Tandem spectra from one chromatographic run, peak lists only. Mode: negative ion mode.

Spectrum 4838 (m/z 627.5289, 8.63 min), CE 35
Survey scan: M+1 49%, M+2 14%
(105.0930,100.0), (111.8842,78.0), (225.1468,75.6), (379.0324,93.4), (620.2939,79.2)

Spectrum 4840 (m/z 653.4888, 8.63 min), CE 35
(157.8734,100.0), (189.2096,78.6), (266.9832,72.8), (323.2119,77.2), (391.0777,75.3), (490.5380,81.8)

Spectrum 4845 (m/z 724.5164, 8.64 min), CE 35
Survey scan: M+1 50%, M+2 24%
(100.9336,100.0), (115.9207,40.6), (122.1351,31.5), (127.9175,24.3), (158.1083,27.4), (158.9758,82.6), (209.1814,29.8), (225.8543,24.9), (361.1878,27.1), (401.0596,31.9), (428.8040,25.6), (665.2820,38.4)

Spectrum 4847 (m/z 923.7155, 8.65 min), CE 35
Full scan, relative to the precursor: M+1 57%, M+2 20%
(215.1075,44.6), (239.2559,45.5), (253.2158,100.0), (559.7712,51.5), (633.6612,51.7), (832.4247,61.7)

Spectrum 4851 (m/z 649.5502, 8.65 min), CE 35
(81.0663,72.2), (191.8307,77.6), (222.0592,100.0), (352.1374,77.9)

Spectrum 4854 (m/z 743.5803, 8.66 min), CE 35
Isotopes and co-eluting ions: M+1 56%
(95.0787,12.0), (97.0231,11.1), (103.1157,11.0), (104.0019,11.8), (110.1298,11.4), (134.9053,14.7), (406.2592,20.8), (653.6687,24.1), (674.9536,20.6), (697.3801,100.0)

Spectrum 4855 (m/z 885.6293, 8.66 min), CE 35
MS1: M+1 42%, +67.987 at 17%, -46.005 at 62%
(99.0218,12.8), (103.9888,17.6), (105.1315,14.9), (109.0623,15.5), (112.9848,100.0), (149.9728,21.6), (170.8641,20.3), (179.0299,23.3), (200.8190,27.0), (391.2677,25.9), (477.8354,30.0), (685.0632,29.4), (757.6193,77.7)

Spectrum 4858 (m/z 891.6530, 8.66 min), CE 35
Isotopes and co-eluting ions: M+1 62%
(104.0147,24.8), (121.0242,33.0), (127.0121,28.3), (262.3274,51.1), (265.8411,40.6), (281.2466,100.0), (560.2638,47.7), (594.7908,45.0)

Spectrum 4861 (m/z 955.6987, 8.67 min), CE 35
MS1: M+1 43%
(110.9140,35.0), (141.1241,44.6), (143.8897,44.6), (152.1867,50.2), (245.8839,56.3), (255.2322,59.2), (326.2814,57.8), (354.8156,57.5), (472.9663,56.6), (487.4965,61.9), (507.0034,84.6), (779.5409,100.0), (940.7220,64.2)

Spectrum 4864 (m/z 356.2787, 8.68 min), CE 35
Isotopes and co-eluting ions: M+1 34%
(64.9761,8.7), (68.9090,8.0), (105.1130,8.3), (111.0690,8.0), (121.0402,8.0), (171.8002,9.3), (223.7729,12.3), (291.0137,9.1), (335.3784,8.6), (356.2787,100.0)

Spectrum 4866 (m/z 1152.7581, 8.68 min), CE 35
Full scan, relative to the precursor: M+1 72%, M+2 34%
(110.9021,3.6), (138.1483,3.6), (221.0650,7.1), (258.7089,4.7), (271.0466,5.1), (278.3064,4.4), (425.4391,4.9), (430.0238,5.2), (458.6699,5.0), (557.2308,5.2), (583.2390,5.2), (620.5965,6.0), (782.6505,6.6), (1106.7511,100.0), (1131.4047,4.7)

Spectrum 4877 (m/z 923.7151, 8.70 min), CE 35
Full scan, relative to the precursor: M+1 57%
(128.0824,66.1), (204.0065,69.0), (237.7750,71.2), (253.2158,85.4), (339.3668,97.3), (458.0850,86.9), (557.8419,82.8), (571.7330,87.2), (802.7087,100.0)

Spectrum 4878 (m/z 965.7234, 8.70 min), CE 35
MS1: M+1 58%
(97.1059,11.7), (112.9852,15.6), (175.9351,21.4), (253.2154,62.3), (255.2313,61.1), (281.2469,100.0), (322.0125,27.9), (521.7858,26.6), (655.4731,27.1), (757.2917,26.9)

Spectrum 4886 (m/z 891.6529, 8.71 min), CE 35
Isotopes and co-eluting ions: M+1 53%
(122.0484,25.1), (173.0554,32.4), (173.9833,45.8), (185.0911,30.5), (185.2370,36.4), (250.1442,37.4), (262.0135,39.0), (281.2467,100.0), (530.1757,40.6), (566.5247,37.0), (571.3267,36.8), (693.9616,39.5), (845.6577,46.3)

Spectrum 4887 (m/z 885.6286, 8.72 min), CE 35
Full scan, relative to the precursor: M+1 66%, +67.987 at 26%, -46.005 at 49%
(101.0437,13.5), (102.9471,12.9), (112.9847,100.0), (132.0734,17.2), (161.8106,20.1), (244.2382,20.8), (319.2860,23.8), (707.4955,35.0), (757.6195,53.3), (764.8164,26.4)

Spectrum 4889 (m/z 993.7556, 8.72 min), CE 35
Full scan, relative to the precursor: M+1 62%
(147.8256,46.4), (169.2063,55.8), (212.2437,53.6), (231.8503,60.4), (265.9067,56.8), (281.2468,100.0), (295.2256,67.8), (309.8390,59.2), (314.9669,64.6), (322.0889,60.2), (374.2238,66.4), (400.7778,70.2), (433.4073,66.2)

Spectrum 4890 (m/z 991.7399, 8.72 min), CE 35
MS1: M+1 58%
(101.9671,12.8), (112.9847,100.0), (209.1162,28.6), (281.2466,91.7), (519.4083,26.4), (527.4273,26.7), (553.0054,27.0), (677.1262,27.1), (837.5100,32.5)

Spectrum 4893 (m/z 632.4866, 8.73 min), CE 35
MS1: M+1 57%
(89.0163,3.1), (105.1517,3.5), (122.6487,3.8), (173.4057,45.1), (174.5063,3.4), (220.2715,4.0), (356.2788,100.0), (386.6220,4.1)

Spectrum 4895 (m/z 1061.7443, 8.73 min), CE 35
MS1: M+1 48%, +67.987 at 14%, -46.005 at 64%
(112.9848,100.0), (118.9163,39.0), (246.9522,60.7), (247.0687,61.4), (357.1422,60.6), (439.9287,57.3), (625.0370,72.9), (943.9261,59.4), (996.6872,66.8)

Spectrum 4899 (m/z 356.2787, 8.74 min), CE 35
(79.0288,23.9), (173.8490,21.7), (269.2083,22.8), (271.0413,23.4), (309.8261,25.1), (337.3268,23.9), (356.2787,100.0)

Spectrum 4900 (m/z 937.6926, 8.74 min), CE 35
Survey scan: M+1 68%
(100.9329,14.2), (116.0188,11.9), (138.0725,14.4), (148.0030,15.9), (203.8369,18.3), (227.2000,27.4), (253.2157,66.2), (255.2307,59.7), (281.2475,38.5), (493.8504,21.2), (628.7646,21.9), (842.4459,20.9), (891.6187,100.0)

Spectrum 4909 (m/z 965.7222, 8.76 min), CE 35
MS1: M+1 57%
(99.0235,23.3), (113.9661,27.0), (121.9329,26.7), (143.1522,32.2), (197.9603,43.0), (253.2155,62.4), (255.2312,92.5), (281.2463,100.0), (330.7276,36.9), (410.4229,38.6), (479.0662,43.0), (505.9962,39.1), (536.3762,36.1), (600.6752,40.1), (716.1962,47.3), (780.7786,40.6)

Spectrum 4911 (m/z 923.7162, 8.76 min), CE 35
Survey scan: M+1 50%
(141.8385,45.9), (222.2150,50.8), (253.2150,71.6), (255.2316,100.0), (396.8793,57.7), (475.6890,61.4), (561.9515,66.4), (566.7566,57.6), (838.7396,62.5)

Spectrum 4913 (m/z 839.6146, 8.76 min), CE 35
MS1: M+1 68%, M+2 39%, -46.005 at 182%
(94.0971,35.5), (117.0882,50.4), (120.8891,49.5), (150.8428,60.1), (203.9045,67.3), (255.2323,100.0), (461.8069,86.6), (478.3680,84.6), (725.9021,77.8), (751.8518,76.9), (801.5867,79.7)

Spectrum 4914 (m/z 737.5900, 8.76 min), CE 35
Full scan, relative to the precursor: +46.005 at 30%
(136.8303,64.3), (150.1612,73.8), (251.0346,91.7), (272.7759,83.8), (308.0580,92.3), (466.5258,98.9), (501.9589,100.0)

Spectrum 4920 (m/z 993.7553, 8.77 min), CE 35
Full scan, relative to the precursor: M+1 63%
(111.1100,24.5), (116.1042,26.5), (129.8734,33.1), (281.2458,100.0), (282.2503,42.5), (334.8951,41.6), (368.0201,42.7), (430.3004,45.5), (462.8212,39.3), (645.6835,40.1), (658.4074,44.2), (676.3328,39.4), (729.0840,40.0), (840.9203,42.9)

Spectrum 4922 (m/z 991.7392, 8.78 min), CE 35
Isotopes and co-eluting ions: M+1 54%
(102.8977,11.4), (164.0511,17.0), (207.8440,17.1), (277.2255,20.8), (279.2306,30.1), (279.9412,20.4), (281.2472,100.0), (379.1303,20.6), (474.1368,21.4), (955.1672,23.3)

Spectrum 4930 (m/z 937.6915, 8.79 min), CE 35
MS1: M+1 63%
(102.9976,10.6), (105.1386,11.9), (119.0229,11.5), (138.9179,12.3), (160.0196,13.9), (227.1997,32.1), (253.2153,56.1), (255.2313,84.2), (281.2475,38.4), (288.1780,19.0), (341.8888,19.6), (343.1994,16.1), (347.1104,17.0), (394.9596,16.7), (406.4691,21.7), (521.7431,17.8), (672.4880,18.5), (759.5187,21.8), (773.5859,39.2), (785.8978,21.1), (794.4348,18.0), (891.6216,100.0)

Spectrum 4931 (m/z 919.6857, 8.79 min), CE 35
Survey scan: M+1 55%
(100.9332,5.6), (115.9198,6.6), (118.8743,3.4), (140.0447,3.7), (142.1469,3.8), (158.9741,6.0), (253.2153,6.1), (255.2315,17.0), (290.9843,5.2), (318.3723,4.8), (419.4321,6.1), (558.8437,5.4), (625.8632,5.9), (741.6041,100.0), (855.6660,10.1), (873.6964,56.5)

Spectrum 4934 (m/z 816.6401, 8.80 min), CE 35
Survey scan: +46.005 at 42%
(93.1076,3.8), (117.0679,5.1), (126.0832,6.2), (131.9423,5.0), (142.1088,6.6), (153.1271,8.3), (168.0419,9.2), (197.1172,13.9), (211.0203,6.1), (215.1273,43.6), (222.9253,6.6), (281.2467,47.3), (289.1633,7.6), (304.7367,7.8), (345.6713,8.1), (348.9190,7.5), (352.1644,7.7), (444.8026,7.5), (488.0047,7.6), (553.4066,38.5), (757.6188,100.0)

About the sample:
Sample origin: Homo sapiens
MS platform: Obitrap ID-X Tribrid
Clinical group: deceased body donor
Time: 2-10 days (fresh, pre-placement)
Decomposition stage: Fresh
Material: tibial bone
Method: HILIC, negative ESI, metabolomics
Dataset: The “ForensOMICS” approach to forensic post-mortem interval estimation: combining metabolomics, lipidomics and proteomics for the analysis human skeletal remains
